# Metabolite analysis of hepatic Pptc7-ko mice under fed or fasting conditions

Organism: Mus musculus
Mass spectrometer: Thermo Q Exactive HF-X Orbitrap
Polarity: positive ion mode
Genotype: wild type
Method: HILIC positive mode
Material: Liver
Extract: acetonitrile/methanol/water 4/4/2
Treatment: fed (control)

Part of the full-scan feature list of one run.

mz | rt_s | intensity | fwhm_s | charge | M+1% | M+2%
362.3264 | 124 | 3.3e5 | 61 | - | - | -
235.1189 | 124 | 2.9e5 | 12 | - | - | -
346.2739 | 125 | 6.4e5 | 11 | 1 | 22 | -
233.0996 | 126 | 1.1e6 | 14 | 1 | 9 | -
356.3521 | 126 | 1.0e6 | 9 | 1 | 24 | -
166.0975 | 126 | 4.3e5 | 20 | - | - | -
242.1134 | 126 | 3.7e5 | 8 | - | - | -
79.9903 | 127 | 1.2e6 | 67 | - | - | -
176.0740 | 127 | 4.3e5 | 19 | - | - | -
127.0868 | 127 | 2.3e5 | 17 | - | - | -
485.3586 | 128 | 1.2e6 | 5 | 1 | 28 | -
358.3680 | 128 | 6.9e5 | 9 | 1 | 22 | -
270.1233 | 128 | 6.2e5 | 8 | 1 | 17 | -
139.0502 | 129 | 5.4e5 | 21 | - | - | -
339.3006 | 129 | 2.1e5 | 8 | - | - | -
71.0611 | 129 | 9.0e5 | 40 | - | - | -
74.0971 | 129 | 8.4e5 | 15 | - | - | -
190.0535 | 129 | 3.3e5 | 20 | - | - | -
585.3747 | 129 | 2.5e5 | 11 | - | - | -
168.1131 | 131 | 6.8e5 | 11 | 1 | 11 | 14
212.0952 | 131 | 9.0e5 | 158 | - | - | -
338.3416 | 131 | 5.6e5 | 23 | 1 | 24 | -
213.1598 | 131 | 2.3e5 | 42 | - | - | -
191.1543 | 131 | 2.1e5 | 49 | - | - | -
723.4844 | 132 | 5.4e5 | 16 | 1 | 43 | -
293.1907 | 132 | 3.6e5 | 12 | - | - | -
268.3894 | 133 | 2.2e5 | 3 | - | - | -
330.3365 | 134 | 2.1e6 | 9 | 1 | 24 | -
330.2175 | 134 | 3.6e5 | 3 | - | - | -
437.1934 | 135 | 1.9e6 | 21 | - | - | -
298.1625 | 135 | 5.7e5 | 5 | - | - | -
276.1805 | 135 | 3.1e5 | 6 | - | - | -
332.3159 | 137 | 5.5e5 | 16 | 1 | 21 | -
438.1969 | 137 | 5.2e5 | 25 | - | - | -
272.2947 | 137 | 3.8e5 | 123 | - | - | -
245.2667 | 137 | 2.2e5 | 74 | - | - | -
86.0970 | 137 | 1.0e6 | 7 | - | - | -
111.5195 | 139 | 4.0e5 | 13 | - | - | -
244.2635 | 141 | 1.4e6 | 130 | - | - | -
494.5661 | 141 | 3.8e5 | 11 | - | - | -
272.1854 | 141 | 2.7e5 | 132 | - | - | -
214.2529 | 141 | 2.7e5 | 66 | - | - | -
292.1391 | 142 | 3.9e5 | 24 | - | - | -
576.3314 | 142 | 2.2e5 | 11 | - | - | -
482.2853 | 142 | 2.2e5 | 19 | - | - | -
130.1592 | 142 | 1.1e6 | 88 | - | - | -
74.0971 | 142 | 9.1e5 | 5 | - | - | -
90.0919 | 142 | 5.4e5 | 168 | - | - | -
99.0558 | 143 | 7.3e5 | 277 | - | - | -
86.0970 | 145 | 1.2e6 | 7 | - | - | -
268.3871 | 145 | 2.5e5 | 8 | - | - | -
498.2884 | 145 | 2.8e6 | 23 | 1 | 33 | -
533.3257 | 145 | 2.5e6 | 22 | 1 | 28 | -
560.2629 | 145 | 1.9e6 | 23 | - | - | -
161.0921 | 145 | 1.6e6 | 15 | - | - | -
682.3083 | 145 | 1.4e6 | 27 | 1 | 46 | 11
721.5069 | 145 | 1.3e6 | 61 | 1 | 49 | -
554.2552 | 145 | 6.4e5 | 22 | 1 | 33 | -
576.2369 | 145 | 6.2e5 | 22 | 1 | 29 | -
645.2407 | 145 | 4.8e5 | 22 | - | - | -
517.3023 | 145 | 2.9e5 | 23 | - | - | -
267.8170 | 145 | 2.6e5 | 15 | - | - | -
661.2147 | 145 | 2.4e5 | 21 | - | - | -
304.2846 | 146 | 1.5e6 | 16 | 1 | 20 | -
805.3777 | 146 | 1.0e6 | 14 | 1 | 45 | 13
139.0423 | 146 | 7.5e5 | 5 | - | - | -
783.3950 | 146 | 2.3e5 | 12 | 1 | 53 | -
104.9927 | 147 | 2.8e6 | 6 | - | - | -
144.0656 | 147 | 6.6e5 | 15 | - | - | -
138.1277 | 147 | 1.3e6 | 35 | - | - | -
104.9927 | 149 | 2.7e6 | 5 | - | - | -
269.1009 | 149 | 1.3e6 | 22 | - | - | -
561.2663 | 149 | 5.4e5 | 23 | - | - | -
266.0884 | 149 | 3.2e5 | 27 | - | - | -
122.0715 | 149 | 2.2e5 | 19 | - | - | -
290.2687 | 149 | 1.4e6 | 26 | - | - | -
291.2724 | 151 | 2.3e5 | 25 | - | - | -
174.0510 | 151 | 2.1e5 | 11 | - | - | -
293.1907 | 154 | 2.2e5 | 20 | - | - | -
137.1074 | 154 | 2.1e5 | 28 | - | - | -
104.9927 | 155 | 2.8e6 | 5 | - | - | -
251.0774 | 155 | 4.6e5 | 13 | - | - | -
217.0568 | 155 | 2.5e5 | 14 | - | - | -
273.0593 | 156 | 2.3e5 | 22 | - | - | -
446.2538 | 157 | 2.8e5 | 40 | - | - | -
286.3103 | 158 | 5.5e5 | 52 | - | - | -
86.0970 | 158 | 1.3e6 | 18 | - | - | -
166.0975 | 158 | 3.9e5 | 86 | - | - | -
460.2693 | 160 | 3.5e5 | 37 | - | - | -
185.1649 | 162 | 6.2e5 | 28 | 1 | 13 | -
356.3522 | 163 | 1.1e6 | 12 | 1 | 25 | -
163.1230 | 164 | 9.0e5 | 38 | - | - | -
695.4994 | 164 | 3.2e5 | 35 | - | - | -
708.5122 | 164 | 8.8e5 | 36 | 1 | 47 | -
268.1807 | 164 | 7.1e5 | 8 | 1 | 18 | -
727.4657 | 164 | 2.9e5 | 39 | - | - | -
358.3679 | 165 | 6.6e5 | 10 | 1 | 21 | -
148.9822 | 166 | 4.4e5 | 23 | - | - | -
123.9409 | 166 | 1.5e6 | 85 | - | - | -
189.0733 | 170 | 8.6e5 | 17 | - | - | -
330.3365 | 173 | 2.7e6 | 11 | 1 | 22 | -
128.1072 | 173 | 2.3e6 | 22 | 1 | 8 | -
112.0873 | 173 | 4.9e5 | 19 | - | - | -
161.0921 | 173 | 3.2e5 | 16 | - | - | -
127.0729 | 175 | 3.1e5 | 20 | - | - | -
136.9404 | 177 | 6.5e5 | 51 | - | - | -
406.2026 | 177 | 5.8e5 | 12 | - | - | -
86.0970 | 179 | 1.1e6 | 15 | - | - | -
326.3780 | 179 | 5.5e5 | 8 | 1 | 34 | -
252.1077 | 179 | 2.2e5 | 19 | - | - | -
112.0873 | 182 | 6.5e5 | 8 | - | - | -
139.0614 | 182 | 2.6e5 | 22 | - | - | -
231.2511 | 183 | 5.3e5 | 113 | - | - | -
892.6946 | 183 | 2.6e5 | 59 | - | - | -
138.1277 | 183 | 1.4e6 | 48 | - | - | -
290.2961 | 183 | 3.4e5 | 11 | - | - | -
316.1810 | 184 | 3.0e5 | 10 | - | - | -
112.0872 | 185 | 7.6e5 | 4 | - | - | -
130.0613 | 185 | 2.9e5 | 19 | - | - | -
113.0712 | 185 | 6.4e5 | 11 | - | - | -
242.2842 | 186 | 5.3e5 | 10 | 1 | 20 | -
113.0349 | 186 | 2.3e5 | 26 | - | - | -
234.2065 | 186 | 2.1e5 | 17 | - | - | -
173.0670 | 187 | 1.3e6 | 19 | - | - | -
258.1086 | 187 | 3.3e5 | 19 | - | - | -
874.5641 | 188 | 5.0e5 | 13 | - | - | -
175.0017 | 189 | 1.9e6 | 23 | 1 | 7 | -
86.0970 | 189 | 1.3e6 | 7 | - | - | -
154.0532 | 189 | 1.2e6 | 13 | 1 | 6 | -
79.9903 | 189 | 1.0e6 | 30 | - | - | -
178.0723 | 189 | 9.8e5 | 24 | - | - | -
74.0971 | 189 | 8.3e5 | 7 | - | - | -
112.0872 | 189 | 7.7e5 | 6 | - | - | -
112.0509 | 189 | 6.0e5 | 28 | - | - | -
176.0351 | 189 | 5.8e5 | 13 | - | - | -
276.2804 | 190 | 1.5e6 | 13 | - | - | -
138.0429 | 190 | 1.1e6 | 22 | - | - | -
821.4745 | 190 | 6.1e5 | 23 | 1 | 53 | -
346.3315 | 190 | 6.0e5 | 16 | 1 | 22 | -
854.5677 | 190 | 3.5e5 | 68 | - | - | -
875.5669 | 190 | 2.9e5 | 13 | - | - | -
160.0250 | 190 | 2.5e5 | 22 | - | - | -
295.0664 | 190 | 2.5e5 | 15 | - | - | -
256.2634 | 190 | 2.1e5 | 31 | - | - | -
192.0091 | 190 | 2.1e5 | 12 | - | - | -
799.4903 | 190 | 7.5e5 | 21 | 1 | 61 | 22
936.7203 | 190 | 3.6e5 | 12 | - | - | -
274.5667 | 190 | 3.6e5 | 6 | - | - | -
273.0839 | 190 | 2.8e5 | 13 | - | - | -
200.0543 | 191 | 1.2e6 | 24 | 1 | 10 | -
113.0713 | 191 | 8.4e5 | 14 | - | - | -
181.0096 | 192 | 2.3e5 | 24 | - | - | -
272.2583 | 192 | 6.8e5 | 21 | - | - | -
250.1045 | 192 | 6.8e5 | 10 | - | - | -
937.7239 | 192 | 3.0e5 | 6 | 1 | 29 | -
273.9779 | 194 | 4.1e5 | 2 | - | - | -
332.3158 | 196 | 3.6e5 | 13 | - | - | -
95.0609 | 196 | 2.6e5 | 86 | - | - | -
192.1595 | 196 | 2.4e6 | 23 | 1 | 10 | -
74.0971 | 196 | 7.3e5 | 5 | - | - | -
114.0915 | 196 | 3.9e5 | 9 | - | - | -
213.2324 | 196 | 3.1e5 | 8 | - | - | -
86.0970 | 197 | 1.2e6 | 14 | - | - | -
190.0536 | 198 | 2.8e5 | 49 | - | - | -
113.9869 | 199 | 2.8e5 | 8 | - | - | -
154.0975 | 200 | 1.2e6 | 24 | - | - | -
114.0915 | 200 | 4.6e5 | 3 | - | - | -
260.2583 | 200 | 3.3e5 | 12 | - | - | -
449.2336 | 200 | 2.5e5 | 7 | - | - | -
171.1492 | 200 | 8.2e5 | 22 | 1 | 11 | -
528.2707 | 202 | 2.3e6 | 27 | - | - | -
114.0915 | 202 | 5.0e5 | 3 | - | - | -
270.3154 | 202 | 2.7e5 | 45 | - | - | -
332.3310 | 203 | 1.7e6 | 20 | - | - | -
333.3343 | 205 | 4.1e5 | 18 | - | - | -
130.0864 | 205 | 1.9e6 | 19 | 1 | 7 | -
115.0635 | 206 | 8.6e5 | 16 | - | - | -
529.2740 | 206 | 7.8e5 | 24 | - | - | -
202.2165 | 206 | 5.2e5 | 39 | 1 | 19 | -
244.2270 | 206 | 2.5e5 | 18 | - | - | -
114.0915 | 207 | 5.5e5 | 5 | - | - | -
399.1274 | 207 | 4.8e5 | 25 | 1 | 20 | -
377.1454 | 208 | 1.1e6 | 22 | - | - | -
177.0746 | 209 | 3.4e5 | 24 | - | - | -
378.1490 | 210 | 2.5e5 | 19 | - | - | -
779.5186 | 210 | 2.1e5 | 17 | - | - | -
227.1251 | 211 | 2.7e6 | 21 | - | - | -
86.0970 | 211 | 1.0e6 | 3 | - | - | -
155.0927 | 212 | 2.7e5 | 26 | - | - | -
152.0221 | 213 | 6.6e5 | 23 | - | - | -
166.0723 | 213 | 1.2e6 | 27 | - | - | -
115.0635 | 213 | 9.5e5 | 9 | - | - | -
489.3186 | 213 | 4.8e5 | 24 | - | - | -
228.1285 | 213 | 2.6e5 | 21 | - | - | -
290.2688 | 214 | 1.7e6 | 17 | 1 | 19 | -
359.2361 | 216 | 5.0e5 | 32 | - | - | -
799.5100 | 216 | 3.1e5 | 29 | - | - | -
142.0863 | 217 | 3.5e5 | 27 | - | - | -
129.0660 | 219 | 3.1e5 | 66 | - | - | -
86.0970 | 220 | 1.5e6 | 14 | - | - | -
104.1074 | 220 | 1.2e6 | 82 | - | - | -
79.9903 | 220 | 1.0e6 | 13 | - | - | -
74.0971 | 220 | 7.9e5 | 35 | - | - | -
480.2779 | 221 | 1.1e6 | 42 | - | - | -
192.9444 | 221 | 5.3e5 | 122 | - | - | -
694.4956 | 222 | 5.4e5 | 23 | 1 | 52 | -
152.0706 | 222 | 3.4e5 | 22 | - | - | -
258.2791 | 223 | 1.9e6 | 21 | 1 | 18 | -
176.0740 | 223 | 2.1e5 | 37 | - | - | -
138.1277 | 225 | 1.5e6 | 31 | - | - | -
104.1074 | 225 | 1.2e6 | 15 | - | - | -
114.0916 | 226 | 9.9e5 | 21 | - | - | -
139.0502 | 228 | 2.9e5 | 25 | - | - | -
198.0432 | 228 | 3.7e5 | 28 | - | - | -
86.0970 | 229 | 1.4e6 | 6 | - | - | -
119.0603 | 229 | 6.8e5 | 5 | - | - | -
293.8957 | 229 | 3.3e5 | 130 | - | - | -
271.0923 | 230 | 2.8e6 | 18 | 1 | 14 | -
112.0873 | 230 | 1.2e6 | 37 | - | - | -
114.0916 | 230 | 1.0e6 | 3 | - | - | -
293.0742 | 230 | 8.1e5 | 16 | 1 | 16 | -
242.2841 | 230 | 4.6e5 | 17 | - | - | -
277.9219 | 230 | 3.5e5 | 75 | - | - | -
856.5816 | 230 | 3.2e5 | 102 | - | - | -
914.5325 | 230 | 3.1e5 | 12 | - | - | -
220.2184 | 230 | 2.8e5 | 15 | - | - | -
836.6084 | 230 | 2.6e5 | 89 | - | - | -
104.9927 | 231 | 2.8e6 | 24 | - | - | -
802.5351 | 231 | 2.8e5 | 17 | - | - | -
282.2790 | 231 | 2.5e5 | 22 | - | - | -
362.8993 | 231 | 2.3e5 | 48 | - | - | -
86.0970 | 232 | 1.3e6 | 5 | - | - | -
94.0655 | 233 | 5.1e5 | 9 | - | - | -
212.8764 | 233 | 5.2e5 | 4 | - | - | -
211.3642 | 233 | 4.9e5 | 8 | - | - | -
228.1134 | 233 | 2.6e5 | 16 | - | - | -
148.9934 | 234 | 1.5e6 | 234 | - | - | -
626.3223 | 234 | 8.4e5 | 13 | 1 | 40 | 12
211.9157 | 234 | 7.6e5 | 8 | - | - | -
486.2251 | 234 | 2.2e5 | 6 | 1 | 38 | -
587.3704 | 235 | 1.2e6 | 15 | 1 | 41 | 7
829.5547 | 235 | 1.1e6 | 101 | - | - | -
226.0971 | 235 | 5.3e5 | 13 | - | - | -
913.5291 | 235 | 4.9e5 | 67 | - | - | -
211.1103 | 235 | 4.1e5 | 15 | - | - | -
831.5706 | 235 | 3.7e5 | 70 | - | - | -
889.5278 | 235 | 3.6e5 | 18 | 1 | 49 | 26
77.0390 | 235 | 3.1e5 | 14 | - | - | -
309.8697 | 235 | 2.3e5 | 210 | - | - | -
262.2376 | 235 | 1.8e6 | 19 | 1 | 19 | -
119.0603 | 235 | 1.1e6 | 6 | - | - | -
94.0655 | 235 | 5.6e5 | 2 | - | - | -
195.0915 | 235 | 5.5e5 | 15 | 1 | 21 | -
224.8922 | 235 | 3.4e5 | 272 | - | - | -
118.0654 | 236 | 4.6e5 | 15 | - | - | -
212.3185 | 237 | 1.0e6 | 8 | 1 | 12 | -
123.9409 | 237 | 1.4e6 | 5 | - | - | -
153.0407 | 237 | 7.0e5 | 25 | - | - | -
446.3994 | 237 | 3.3e5 | 18 | - | - | -
211.9221 | 237 | 2.5e5 | 11 | - | - | -
104.9927 | 238 | 2.8e6 | 36 | - | - | -
107.9672 | 238 | 2.2e6 | 234 | - | - | -
114.0916 | 238 | 1.2e6 | 7 | - | - | -
79.9903 | 238 | 1.1e6 | 97 | - | - | -
171.1856 | 238 | 4.4e5 | 9 | - | - | -
183.1856 | 238 | 2.4e5 | 12 | - | - | -
237.1136 | 238 | 2.4e5 | 13 | - | - | -
86.0970 | 238 | 1.5e6 | 6 | - | - | -
141.9129 | 239 | 2.7e5 | 271 | - | - | -
123.9410 | 240 | 1.5e6 | 28 | - | - | -
104.1074 | 241 | 1.1e6 | 5 | 1 | 7 | -
88.0763 | 242 | 5.5e5 | 59 | - | - | -
150.0761 | 242 | 2.7e5 | 18 | - | - | -
214.2527 | 243 | 2.0e6 | 14 | 1 | 15 | -
116.0709 | 243 | 3.2e5 | 178 | - | - | -
114.0917 | 245 | 1.2e6 | 34 | - | - | -
166.0975 | 245 | 3.6e5 | 14 | - | - | -
126.0664 | 246 | 4.3e5 | 19 | - | - | -
892.6941 | 248 | 2.3e5 | 17 | 1 | 62 | -
432.3837 | 251 | 3.3e5 | 16 | - | - | -
142.1227 | 252 | 4.3e5 | 276 | - | - | -
332.2084 | 254 | 1.9e6 | 56 | - | - | -
369.1609 | 254 | 2.8e5 | 58 | - | - | -
375.1687 | 254 | 3.0e5 | 57 | - | - | -
226.0822 | 256 | 7.1e5 | 24 | - | - | -
186.2217 | 256 | 4.6e5 | 16 | - | - | -
216.2322 | 258 | 2.2e5 | 15 | - | - | -
333.2007 | 259 | 4.6e5 | 54 | 1 | 20 | -
248.1680 | 259 | 4.3e5 | 11 | - | - | -
298.1625 | 259 | 1.0e6 | 22 | 1 | 14 | -
276.1806 | 259 | 6.3e5 | 23 | 1 | 15 | -
166.0975 | 259 | 3.7e5 | 29 | - | - | -
112.0873 | 263 | 2.1e6 | 159 | - | - | -
104.1074 | 263 | 1.3e6 | 36 | - | - | -
118.0865 | 264 | 7.2e5 | 187 | - | - | -
192.1495 | 265 | 2.9e5 | 12 | - | - | -
228.2322 | 267 | 3.8e5 | 15 | 1 | 18 | -
157.1700 | 268 | 3.9e5 | 13 | - | - | -
217.1911 | 268 | 3.8e5 | 15 | - | - | -
164.0568 | 268 | 2.4e5 | 17 | - | - | -
123.0555 | 268 | 2.0e6 | 170 | - | - | -
129.0773 | 270 | 4.1e5 | 45 | - | - | -
228.2687 | 270 | 3.3e5 | 13 | - | - | -
182.1904 | 270 | 2.1e5 | 18 | - | - | -
74.0971 | 272 | 8.7e5 | 122 | - | - | -
505.4112 | 275 | 8.6e5 | 15 | 1 | 36 | 6
544.3633 | 275 | 2.4e5 | 11 | - | - | -
165.9239 | 275 | 2.8e5 | 20 | - | - | -
137.1073 | 278 | 3.1e5 | 75 | - | - | -
167.9219 | 278 | 2.7e5 | 22 | - | - | -
126.8955 | 280 | 3.5e5 | 24 | - | - | -
200.2372 | 281 | 2.2e6 | 11 | 1 | 13 | -
775.5367 | 281 | 4.8e5 | 61 | - | - | -
124.8975 | 281 | 3.3e5 | 23 | - | - | -
777.5131 | 281 | 2.6e5 | 12 | - | - | -
300.2896 | 287 | 5.6e5 | 19 | - | - | -
282.2790 | 288 | 3.7e5 | 19 | - | - | -
270.3154 | 288 | 2.9e5 | 20 | - | - | -
166.0975 | 289 | 3.6e5 | 10 | - | - | -
175.1264 | 290 | 6.2e5 | 14 | - | - | -
162.0583 | 290 | 3.1e5 | 65 | - | - | -
124.0871 | 291 | 2.8e6 | 284 | - | - | -
172.2059 | 294 | 4.5e5 | 13 | - | - | -
234.9825 | 294 | 2.1e5 | 59 | - | - | -
330.3001 | 295 | 3.0e5 | 15 | - | - | -
242.2841 | 295 | 2.7e5 | 18 | - | - | -
264.1076 | 298 | 2.6e5 | 21 | - | - | -
260.1855 | 299 | 2.2e5 | 15 | - | - | -
726.4622 | 300 | 6.2e5 | 91 | - | - | -
286.0896 | 300 | 4.2e5 | 21 | - | - | -
703.4138 | 300 | 2.4e5 | 77 | - | - | -
155.1542 | 302 | 2.9e5 | 24 | - | - | -
227.9702 | 303 | 2.2e5 | 54 | - | - | -
258.2791 | 304 | 1.8e6 | 16 | - | - | -
130.0864 | 304 | 7.8e5 | 138 | - | - | -
259.2824 | 306 | 3.3e5 | 14 | - | - | -
211.9963 | 307 | 6.1e5 | 42 | - | - | -
253.1168 | 307 | 3.0e5 | 21 | - | - | -
214.2529 | 307 | 2.3e5 | 24 | - | - | -
270.1194 | 310 | 2.1e5 | 17 | - | - | -
104.1074 | 312 | 1.4e6 | 32 | - | - | -
528.4526 | 312 | 1.4e6 | 15 | 1 | 39 | -
298.1145 | 312 | 3.4e5 | 25 | - | - | -
166.0975 | 316 | 3.6e5 | 6 | - | - | -
246.1700 | 317 | 1.2e6 | 15 | 1 | 12 | -
317.1892 | 317 | 1.0e6 | 19 | 1 | 15 | -
892.6942 | 317 | 7.7e5 | 14 | 1 | 65 | 19
435.1682 | 317 | 3.6e5 | 42 | - | - | -
799.5109 | 317 | 3.4e5 | 80 | - | - | -
457.1501 | 317 | 2.6e5 | 44 | - | - | -
339.1711 | 317 | 2.4e5 | 17 | - | - | -
123.9409 | 321 | 1.4e6 | 105 | - | - | -
186.2216 | 321 | 4.5e5 | 15 | - | - | -
106.0689 | 325 | 2.3e5 | 30 | - | - | -
364.2844 | 326 | 8.0e5 | 23 | 1 | 32 | -
514.4368 | 326 | 2.5e5 | 12 | 1 | 34 | -
502.4366 | 327 | 1.9e6 | 14 | 1 | 35 | 8
104.1074 | 327 | 1.6e6 | 17 | - | - | -
210.1335 | 328 | 1.1e6 | 26 | - | - | -
207.1240 | 332 | 2.1e5 | 160 | - | - | -
864.6637 | 335 | 2.6e5 | 12 | - | - | -
176.0376 | 337 | 2.7e5 | 93 | - | - | -
202.2165 | 338 | 2.5e6 | 17 | 1 | 13 | -
151.1230 | 339 | 6.8e5 | 31 | - | - | -
97.0765 | 340 | 6.1e5 | 147 | - | - | -
488.4211 | 342 | 3.1e5 | 14 | - | - | -
104.1074 | 342 | 1.5e6 | 4 | - | - | -
88.0762 | 343 | 7.1e5 | 147 | - | - | -
538.2810 | 345 | 1.5e6 | 48 | - | - | -
533.3256 | 345 | 1.2e6 | 54 | - | - | -
774.5337 | 345 | 9.5e5 | 82 | - | - | -
560.2628 | 345 | 6.3e5 | 43 | - | - | -
695.4991 | 345 | 5.6e5 | 69 | - | - | -
516.2989 | 345 | 4.8e5 | 49 | - | - | -
890.5427 | 345 | 3.2e5 | 10 | 1 | 73 | -
250.0797 | 345 | 2.3e5 | 28 | - | - | -
228.0978 | 346 | 4.8e5 | 24 | - | - | -
607.3911 | 346 | 3.7e5 | 84 | - | - | -
219.2147 | 347 | 4.7e5 | 20 | - | - | -
232.1543 | 349 | 4.4e5 | 16 | - | - | -
534.3287 | 349 | 3.8e5 | 53 | - | - | -
104.1074 | 349 | 1.5e6 | 7 | - | - | -
84.0814 | 349 | 8.1e5 | 61 | - | - | -
481.2812 | 349 | 2.6e5 | 56 | - | - | -
143.0815 | 351 | 4.2e5 | 43 | - | - | -
159.0764 | 352 | 4.8e5 | 39 | - | - | -
462.2669 | 353 | 8.7e5 | 65 | 1 | 31 | -
539.2842 | 353 | 4.6e5 | 48 | - | - | -
865.5281 | 353 | 2.3e5 | 32 | - | - | -
694.4957 | 354 | 1.2e6 | 96 | - | - | -
480.2778 | 354 | 8.0e5 | 65 | - | - | -
798.5069 | 354 | 5.7e5 | 145 | - | - | -
104.9927 | 355 | 2.8e6 | 83 | - | - | -
139.9147 | 355 | 1.5e6 | 371 | - | - | -
104.1074 | 355 | 1.5e6 | 8 | - | - | -
498.2883 | 355 | 7.8e5 | 56 | 1 | 33 | -
289.2483 | 355 | 3.4e5 | 12 | - | - | -
752.5592 | 355 | 2.5e5 | 21 | - | - | -
164.9673 | 355 | 2.4e5 | 269 | - | - | -
554.2553 | 355 | 2.1e5 | 40 | - | - | -
